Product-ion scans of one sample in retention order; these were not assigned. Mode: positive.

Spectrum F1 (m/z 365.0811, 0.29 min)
59.071,8
96.069,12
110.064,34
111.068,7
126.087,7
138.056,10
140.058,100
145.055,7
150.000,10
156.063,7
167.109,9
176.054,32
177.050,13
186.996,7
189.090,8
191.063,12
194.114,12
195.101,54
203.037,15
203.084,8
210.034,14
229.109,7
234.067,9
235.050,8
235.102,18
236.982,8
237.106,8
248.117,9
251.127,9
254.145,24
255.148,14
266.133,9
269.089,7
305.133,11
346.114,7
365.081,18

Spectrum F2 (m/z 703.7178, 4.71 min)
89.014,16
116.070,15
160.909,15
200.136,37
215.133,14
217.079,14
228.133,64
229.129,16
229.155,18
230.079,14
230.112,21
244.128,16
245.111,100
246.113,15
279.169,13
296.193,17
324.162,13
342.187,17
343.182,20
344.182,21
355.190,14
386.135,14
425.211,20
425.708,19
436.203,13
452.303,14
455.275,15
474.789,13
486.268,14
517.807,15
535.349,13
583.324,34
584.328,19
585.318,14
622.355,15
633.343,25

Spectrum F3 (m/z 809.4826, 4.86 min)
141.110,10
151.051,6
227.110,7
229.151,9
230.113,6
237.116,7
245.112,6
245.137,7
247.088,8
279.169,7
285.126,6
314.182,8
322.185,6
342.182,10
347.914,7
370.178,7
381.023,6
383.225,10
427.288,7
428.235,6
473.045,7
473.225,6
473.274,100
474.275,30
486.206,6
496.321,6
568.296,6
572.345,9
619.630,7
621.864,6
696.316,7
751.426,9
789.483,7
791.479,6
797.845,6
806.357,6

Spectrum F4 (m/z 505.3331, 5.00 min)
83.061,14
90.879,13
91.981,12
105.905,15
110.071,15
111.100,13
116.071,14
119.058,14
131.007,14
147.093,12
149.091,15
169.132,13
194.000,12
197.072,14
203.080,16
207.089,13
222.161,12
226.155,19
229.145,12
247.094,15
262.125,13
266.158,14
267.164,16
274.156,15
277.097,15
278.163,14
279.086,13
341.243,14
354.243,13
354.940,14
376.200,13
434.236,13
435.289,15
449.181,17
473.755,14
505.336,100

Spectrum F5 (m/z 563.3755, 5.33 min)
85.064,11
124.121,14
129.102,9
139.989,10
140.064,10
141.101,8
149.009,8
186.083,11
199.094,9
205.105,10
217.129,8
227.101,9
229.152,8
245.151,9
264.985,9
276.075,8
276.938,10
284.190,9
294.974,7
299.086,8
306.892,8
314.094,10
354.236,15
356.023,8
365.679,7
397.155,9
399.265,7
423.770,9
435.007,8
463.526,9
472.112,8
482.021,9
488.058,8
521.262,9
561.257,8
563.377,100

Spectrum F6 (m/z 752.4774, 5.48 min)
102.054,2
115.039,3
163.159,3
175.036,2
176.044,2
179.019,2
201.130,2
229.116,3
240.945,2
266.029,3
266.150,100
267.153,23
267.196,3
268.148,2
284.160,10
307.177,2
341.140,2
373.171,2
384.757,2
384.831,4
392.719,5
393.722,10
394.229,8
394.734,3
406.158,2
413.248,2
421.260,2
464.155,3
506.310,3
506.809,5
507.309,4
509.311,6
510.320,2
532.633,2
604.306,2
746.635,2

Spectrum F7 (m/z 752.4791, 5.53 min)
86.094,12
151.010,13
176.063,11
215.140,12
227.125,11
245.120,11
260.952,12
264.130,11
266.150,100
267.153,22
268.152,28
270.152,11
284.159,25
286.935,19
299.113,11
313.207,11
323.164,11
325.918,12
338.271,15
376.180,12
379.961,15
390.134,13
394.730,12
403.471,11
405.238,12
409.177,11
447.152,12
473.271,17
507.305,13
509.315,14
512.314,12
545.985,11
548.822,11
564.535,11
620.309,11
701.388,13

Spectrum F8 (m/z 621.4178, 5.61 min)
118.904,10
131.002,10
131.086,8
134.998,8
135.028,7
158.015,7
189.009,7
205.017,9
219.110,9
226.068,8
241.032,8
262.128,10
268.937,7
280.798,8
284.113,7
311.271,8
315.085,8
328.158,9
347.848,7
367.902,8
376.196,7
384.941,7
402.976,10
413.260,7
416.245,7
420.000,8
433.143,7
440.017,8
455.985,17
458.467,9
461.187,7
469.653,7
486.259,8
494.009,7
619.734,8
621.416,100

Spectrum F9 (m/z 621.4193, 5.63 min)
99.040,9
104.135,7
137.078,8
145.063,8
178.958,9
183.144,11
202.113,8
226.969,8
229.167,11
230.248,8
298.917,8
299.213,9
302.143,8
329.968,8
336.015,12
344.036,9
345.169,9
355.041,9
371.108,8
389.232,9
400.227,9
402.824,8
410.091,9
437.207,8
447.009,9
459.051,9
512.296,10
515.943,11
518.208,8
523.552,8
529.112,9
558.005,8
565.040,8
566.099,13
600.243,11
621.417,100

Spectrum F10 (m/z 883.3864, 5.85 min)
51.918,10
151.008,15
161.000,13
228.986,13
278.094,12
287.080,10
360.225,9
384.041,8
438.497,12
450.944,9
453.186,100
453.832,10
454.190,20
454.364,9
455.222,12
473.288,12
493.356,9
504.783,10
508.842,9
512.706,14
546.036,11
568.936,9
584.961,12
601.798,12
623.879,12
629.328,13
639.130,10
664.025,10
705.026,10
706.864,14
707.012,9
718.082,8
749.932,12
760.097,10
793.041,8
840.959,11

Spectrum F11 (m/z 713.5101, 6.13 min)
117.088,4
131.000,3
146.994,5
150.998,4
162.049,3
179.797,3
185.113,4
193.079,4
198.030,5
233.135,4
233.736,4
251.962,4
282.280,24
283.285,12
298.769,3
299.304,100
300.308,27
300.357,5
301.309,4
302.050,4
338.984,4
344.073,4
368.966,4
415.389,3
438.203,9
438.233,4
439.201,4
477.961,4
498.043,3
524.972,3
526.978,4
552.937,3
568.244,3
599.897,3
618.038,3
685.380,3

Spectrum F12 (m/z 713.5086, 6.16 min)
117.090,5
134.963,5
145.185,6
175.133,5
200.004,7
233.177,7
233.818,6
233.904,5
265.004,5
268.830,6
282.279,22
284.280,7
286.177,5
291.214,6
296.203,6
299.258,7
299.303,100
300.063,5
300.309,20
301.313,11
301.923,6
306.913,6
338.995,6
429.205,6
430.705,5
430.937,5
437.198,10
437.240,6
454.217,6
476.945,7
486.851,8
486.917,5
547.863,5
613.283,5
620.249,5
627.210,6

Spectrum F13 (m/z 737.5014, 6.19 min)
109.027,7
115.040,9
129.100,10
142.944,12
153.145,9
172.990,7
188.979,10
194.094,9
219.077,10
239.027,8
265.140,9
299.010,10
306.279,9
323.153,9
323.303,29
324.302,16
356.075,10
373.175,7
397.951,8
407.229,8
414.284,11
437.193,44
438.193,22
445.509,10
455.162,8
456.329,7
474.179,15
499.126,8
509.837,10
556.547,7
582.544,10
588.967,8
652.542,8
685.708,7
735.584,9
737.503,100

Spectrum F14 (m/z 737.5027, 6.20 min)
117.090,13
120.079,18
129.064,12
151.007,14
175.128,14
181.062,13
210.043,14
219.078,13
227.182,12
233.952,15
247.079,15
288.064,14
306.272,13
323.305,44
324.306,33
325.226,13
359.199,13
360.167,14
390.146,14
421.052,12
437.194,88
438.193,39
439.205,23
440.981,13
441.896,15
453.186,14
463.538,13
478.300,13
483.025,14
516.914,14
551.503,13
565.650,13
578.310,15
650.300,12
726.362,14
737.503,100

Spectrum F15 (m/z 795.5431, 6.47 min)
98.986,13
100.083,14
117.090,9
130.993,15
188.026,11
229.010,9
252.053,15
259.118,11
264.111,9
301.210,12
339.222,14
369.134,11
371.165,14
385.022,10
405.053,15
418.185,12
445.241,7
447.156,11
536.844,11
539.020,8
545.278,9
591.265,10
597.056,11
627.199,14
649.159,10
665.033,10
678.014,8
701.055,15
713.039,8
720.058,15
734.290,14
749.168,8
770.942,8
785.733,9
787.445,11
795.545,100

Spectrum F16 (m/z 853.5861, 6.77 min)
117.089,11
131.000,12
149.011,10
162.029,10
176.060,11
201.116,12
234.193,10
249.048,10
289.202,15
293.055,10
354.906,11
374.021,10
507.905,9
524.226,11
533.290,9
586.447,9
591.271,13
608.149,10
623.650,10
638.156,9
665.116,11
681.136,10
682.028,10
684.320,10
708.017,9
723.429,8
762.489,8
792.078,9
802.879,8
806.042,9
807.132,9
809.031,12
815.041,17
850.631,10
851.629,13
853.586,100

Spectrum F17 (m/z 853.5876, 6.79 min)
117.091,15
151.010,12
171.009,13
206.891,10
219.211,11
237.003,14
237.058,16
240.961,13
291.183,10
301.232,17
330.984,13
342.990,14
360.183,12
373.798,10
399.190,12
429.115,11
446.240,10
501.928,11
524.264,9
527.892,9
559.723,10
569.102,10
584.023,10
584.331,10
623.948,15
656.872,14
676.991,11
700.809,10
709.027,9
739.164,10
771.606,11
794.110,11
836.077,9
836.422,12
851.640,9
853.583,100

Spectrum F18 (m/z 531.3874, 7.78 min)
85.097,14
113.060,12
135.098,13
161.018,8
174.881,8
176.964,12
179.142,13
198.078,12
200.080,10
206.932,7
217.059,7
219.131,10
221.232,13
236.107,7
247.141,7
267.105,7
267.856,9
270.204,10
295.227,12
330.109,14
331.183,6
337.186,12
342.865,9
344.220,9
356.214,10
364.911,9
378.111,11
415.771,7
429.288,9
463.184,12
473.336,9
485.291,6
489.593,10
506.799,13
507.225,7
531.388,100

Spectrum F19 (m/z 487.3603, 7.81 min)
81.007,12
155.073,7
164.931,6
171.103,11
189.215,7
193.013,8
211.064,6
213.036,8
244.937,10
283.182,8
295.012,9
299.162,7
300.914,8
302.060,8
304.258,8
313.218,8
317.206,9
336.858,9
338.952,9
343.225,8
357.025,9
362.924,12
375.190,8
397.246,7
399.150,11
409.037,10
427.219,8
429.304,11
435.372,8
443.352,10
459.307,7
480.756,6
484.363,8
485.348,14
485.462,9
487.360,100

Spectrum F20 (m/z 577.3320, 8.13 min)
104.990,22
117.092,13
119.086,13
122.066,10
149.017,8
164.987,9
178.129,13
215.102,13
230.155,9
233.112,11
242.726,10
261.148,13
266.875,9
278.127,10
298.206,10
311.173,10
317.202,10
353.678,9
376.852,9
379.171,50
380.175,33
385.050,9
407.201,100
408.209,19
416.107,11
434.066,10
437.178,9
440.018,13
445.254,9
493.193,8
553.307,10
559.092,12
574.407,8
575.390,10
575.430,13
577.330,16

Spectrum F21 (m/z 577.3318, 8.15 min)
104.993,4
117.073,4
135.000,6
149.014,10
165.194,4
203.086,5
211.159,5
215.100,5
220.965,6
222.781,5
223.152,5
233.111,7
242.934,5
243.134,8
244.051,5
244.128,5
254.137,5
258.319,4
261.145,6
262.012,7
326.273,5
328.940,5
353.181,5
379.170,100
380.172,24
381.173,6
406.760,4
407.201,59
408.203,19
409.201,5
432.514,4
469.541,5
475.193,4
539.242,4
575.406,6
577.329,10

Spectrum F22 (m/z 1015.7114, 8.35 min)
161.867,11
178.945,10
239.156,10
349.258,9
355.282,15
397.353,11
409.914,9
419.313,9
442.160,11
476.273,13
565.267,10
584.927,11
602.076,9
633.819,8
642.331,8
685.434,100
685.513,9
685.553,13
686.435,33
687.443,8
687.490,9
688.463,11
688.502,11
691.060,11
733.408,12
762.505,9
766.881,9
774.038,11
859.519,9
884.887,9
889.358,10
893.489,8
895.487,11
918.054,8
919.687,12
954.544,9

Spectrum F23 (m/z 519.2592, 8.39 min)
95.084,5
120.018,5
140.071,6
157.923,5
184.881,6
187.003,5
203.015,5
208.987,6
241.211,6
245.101,7
254.213,5
264.322,10
281.189,6
289.020,5
299.192,5
308.112,6
309.122,6
322.250,6
325.244,6
357.239,5
363.171,5
364.171,6
365.166,5
366.173,7
366.207,6
399.134,7
403.180,6
413.208,5
419.239,5
432.167,7
445.195,5
463.243,5
516.340,7
517.321,6
517.377,6
519.260,100

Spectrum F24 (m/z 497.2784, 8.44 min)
120.079,7
132.104,7
137.010,7
140.085,6
150.090,8
156.017,8
167.067,11
167.085,11
184.068,14
186.015,7
205.105,7
253.055,13
288.280,7
298.842,7
307.108,7
309.122,7
314.207,6
323.143,6
326.906,9
331.229,8
349.221,8
366.165,7
384.836,6
389.746,8
403.211,11
410.260,6
422.220,6
435.272,9
441.212,37
441.278,8
442.216,7
443.228,6
457.332,8
471.344,8
495.291,9
497.279,100

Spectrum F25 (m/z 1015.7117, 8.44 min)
120.990,2
223.868,3
230.140,3
271.107,3
275.999,3
306.889,3
318.939,2
349.191,2
350.270,3
351.189,2
353.259,2
353.320,3
354.268,3
360.044,3
491.508,2
519.252,5
522.261,2
540.360,3
604.004,3
620.175,3
634.274,3
646.180,2
656.413,2
664.778,2
670.948,3
684.654,3
685.436,100
686.438,46
686.528,6
686.600,3
687.438,14
687.558,3
688.038,2
688.466,5
802.417,2
896.278,3

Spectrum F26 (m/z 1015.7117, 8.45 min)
146.123,5
325.279,5
331.892,4
332.863,5
337.171,5
351.249,4
352.129,7
353.170,5
353.266,8
353.320,4
354.281,4
355.228,4
413.010,4
465.346,5
504.372,4
519.269,9
519.335,4
520.271,4
531.245,4
568.220,5
581.403,5
640.926,4
680.088,6
685.435,100
685.813,4
686.240,4
686.439,66
687.172,4
687.445,19
688.455,13
688.507,5
703.453,4
704.466,4
752.427,4
779.090,4
882.482,4

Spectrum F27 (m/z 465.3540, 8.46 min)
85.064,11
102.091,24
158.175,15
175.073,14
187.790,8
198.033,12
237.223,12
241.103,12
242.850,16
242.946,6
252.082,13
270.037,9
289.158,9
300.059,15
310.308,10
311.294,50
311.334,13
313.200,6
328.322,12
331.204,6
333.241,13
367.166,6
368.350,66
368.810,6
368.959,7
369.291,8
385.226,12
389.298,11
394.361,13
407.237,8
412.368,11
450.437,9
465.357,100

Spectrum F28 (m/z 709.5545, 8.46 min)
85.082,15
86.092,12
184.065,15
252.808,13
299.196,14
301.221,16
336.146,11
340.329,11
353.267,100
354.261,25
355.258,14
361.981,9
373.271,10
377.261,11
378.157,13
378.354,15
379.279,51
380.283,19
380.321,9
452.295,11
495.340,13
510.255,11
519.262,9
551.324,14
551.401,11
552.517,18
563.694,11
565.527,9
586.024,13
607.388,20
608.389,9
608.468,11
609.405,11
611.512,11
663.445,12
663.454,11

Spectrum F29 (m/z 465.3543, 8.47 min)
81.069,3
93.067,3
102.088,4
130.845,4
154.091,3
157.079,3
157.127,4
169.129,3
181.025,3
185.005,3
198.951,3
221.282,3
223.924,3
230.112,2
257.833,3
311.293,7
312.085,2
312.300,3
328.305,2
335.246,4
352.214,3
353.230,4
354.228,3
368.226,3
368.348,16
369.331,3
372.860,3
380.065,3
383.304,2
429.250,4
444.738,3
450.415,3
456.150,2
458.127,3
460.227,2
465.353,100

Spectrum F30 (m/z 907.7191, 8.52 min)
87.042,12
95.090,14
215.161,15
235.914,8
242.285,34
244.224,14
246.235,8
247.159,10
249.007,11
249.116,9
249.151,8
250.181,10
339.287,10
353.311,9
356.911,10
369.795,9
380.297,12
385.994,12
390.318,9
431.332,11
456.961,9
465.352,100
466.360,35
492.918,10
519.252,11
520.236,9
551.334,11
576.508,8
577.517,20
607.395,8
608.387,10
664.776,12
702.414,11
722.027,11
740.546,12
814.415,12

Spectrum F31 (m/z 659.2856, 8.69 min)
128.956,13
132.982,10
139.963,10
165.161,10
172.110,9
173.016,9
182.896,8
184.893,10
203.123,10
208.171,8
235.136,9
292.963,8
305.264,9
327.833,9
328.828,11
333.280,8
346.092,9
361.153,9
379.279,21
383.133,10
392.202,10
396.925,8
420.114,8
439.199,17
467.923,10
485.365,10
495.267,92
496.247,14
496.279,11
513.277,13
520.327,9
544.429,8
551.325,66
607.389,22
657.173,8
659.286,100

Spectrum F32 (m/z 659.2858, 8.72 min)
106.087,8
133.088,8
157.164,8
175.115,9
176.064,16
200.117,11
207.112,7
241.131,8
242.299,8
251.236,10
258.836,10
275.860,8
312.047,8
329.253,8
337.964,8
346.840,7
383.132,9
415.778,8
415.940,8
424.097,7
439.203,47
439.938,8
443.004,7
447.930,13
471.810,10
495.265,100
495.389,8
504.318,8
519.273,8
551.327,58
551.500,8
601.169,8
607.390,48
608.392,14
637.319,9
659.292,44

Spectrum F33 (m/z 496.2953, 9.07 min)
139.935,9
140.059,6
190.118,10
193.084,7
212.018,10
214.134,8
220.986,10
237.156,8
239.138,7
270.214,10
278.292,9
284.810,11
298.258,10
306.847,8
311.296,7
329.178,9
332.102,9
354.266,7
363.280,10
371.177,7
377.060,11
405.342,9
434.352,12
441.207,7
455.289,8
463.359,6
464.211,8
464.266,9
494.124,9
494.333,8
494.398,10
494.558,8
496.297,100

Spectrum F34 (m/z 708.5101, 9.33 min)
199.105,10
227.949,7
271.168,8
294.165,8
304.802,8
307.711,7
313.273,9
326.266,8
373.378,9
382.258,7
419.239,8
439.201,15
443.435,9
469.433,9
495.265,52
496.074,10
496.273,14
515.581,8
517.343,8
545.279,10
550.868,8
551.326,86
551.414,7
552.331,50
552.416,9
553.343,9
607.391,92
608.392,46
663.450,100
663.685,8
664.458,34
664.546,8
665.012,10
665.458,11
666.454,8
705.528,11

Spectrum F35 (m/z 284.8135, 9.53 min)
74.009,19
114.900,6
118.064,28
130.062,9
132.856,6
144.083,9
146.059,26
147.068,12
158.063,16
159.988,12
162.051,9
175.061,30
176.081,14
184.073,9
186.054,100
186.085,9
187.050,13
188.067,35
188.095,9
189.075,13
196.940,6
200.066,21
201.095,8
202.085,13
210.894,10
214.084,13
240.273,8

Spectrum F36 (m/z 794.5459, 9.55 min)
45.976,8
112.106,10
130.158,17
131.089,11
131.160,9
132.101,35
136.067,12
157.124,11
158.966,9
161.043,10
297.002,8
333.208,9
339.101,11
370.270,8
387.226,8
422.240,8
433.221,9
489.931,8
495.263,16
495.322,8
496.272,8
510.992,10
551.332,54
551.536,10
552.331,23
552.428,8
563.604,9
607.386,69
608.391,35
609.389,19
636.393,9
662.314,8
662.959,9
663.456,100
664.458,55
665.463,13

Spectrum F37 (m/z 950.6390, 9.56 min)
80.032,4
101.996,5
147.059,6
172.055,5
176.113,5
199.762,5
210.196,6
216.921,5
216.956,5
217.085,5
233.183,6
244.165,5
284.170,4
286.179,61
287.180,17
287.295,5
288.050,5
288.193,100
289.161,5
289.196,29
290.180,5
290.969,5
291.054,4
360.157,7
366.302,6
391.222,4
516.669,5
516.977,7
524.130,6
600.116,6
619.430,5
623.362,5
634.930,6
685.447,10
687.435,8
740.504,5

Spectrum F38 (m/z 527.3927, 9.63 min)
159.076,8
184.891,8
190.900,6
199.041,8
203.111,8
214.171,6
220.862,7
251.933,11
255.155,8
271.126,6
312.995,7
316.010,6
318.212,5
330.940,9
357.122,7
364.949,10
375.140,10
380.903,5
404.353,8
444.666,7
448.270,7
449.268,6
451.238,8
475.283,11
483.260,13
485.299,6
485.369,7
487.373,9
489.715,11
500.966,5
523.811,5
525.277,9
525.404,7
527.394,100

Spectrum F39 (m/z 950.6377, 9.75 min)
80.002,7
141.113,6
177.064,6
229.116,7
232.162,6
242.861,6
244.840,6
251.886,7
280.156,6
284.107,8
284.207,6
285.136,6
286.147,6
286.181,55
287.180,23
287.231,9
287.909,6
288.044,6
288.196,100
288.260,6
289.198,34
289.229,12
290.203,7
430.908,7
526.997,6
644.398,7
654.668,6
685.442,6
689.520,6
725.457,6
726.331,7
733.458,6
744.048,7
805.619,5
889.673,9
948.713,5

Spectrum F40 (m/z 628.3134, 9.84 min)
146.847,3
148.083,3
154.027,10
162.061,4
176.070,4
181.174,4
233.171,4
242.283,7
258.161,3
291.118,4
294.202,4
317.127,3
323.206,4
328.135,5
328.827,3
355.928,3
369.875,4
413.268,5
414.275,4
414.307,3
441.204,3
441.227,4
492.296,3
495.145,5
497.276,100
497.374,3
498.279,29
499.290,14
502.488,3
515.224,6
551.297,3
571.317,4
573.253,3
608.373,4
625.536,4
628.313,10

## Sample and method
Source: Pseudomonas aeruginosa
Instrument: maXis
Preparation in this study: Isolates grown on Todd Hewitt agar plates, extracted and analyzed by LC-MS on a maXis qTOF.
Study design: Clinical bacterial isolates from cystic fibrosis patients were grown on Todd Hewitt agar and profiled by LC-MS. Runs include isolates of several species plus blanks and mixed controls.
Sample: medium: Todd Hewitt agar; material: clinical isolate from cystic fibrosis patient
Data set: CF Strains Todd Hewitt Agar
Tags: Cystic fibrosis, bacterial isolates
Repository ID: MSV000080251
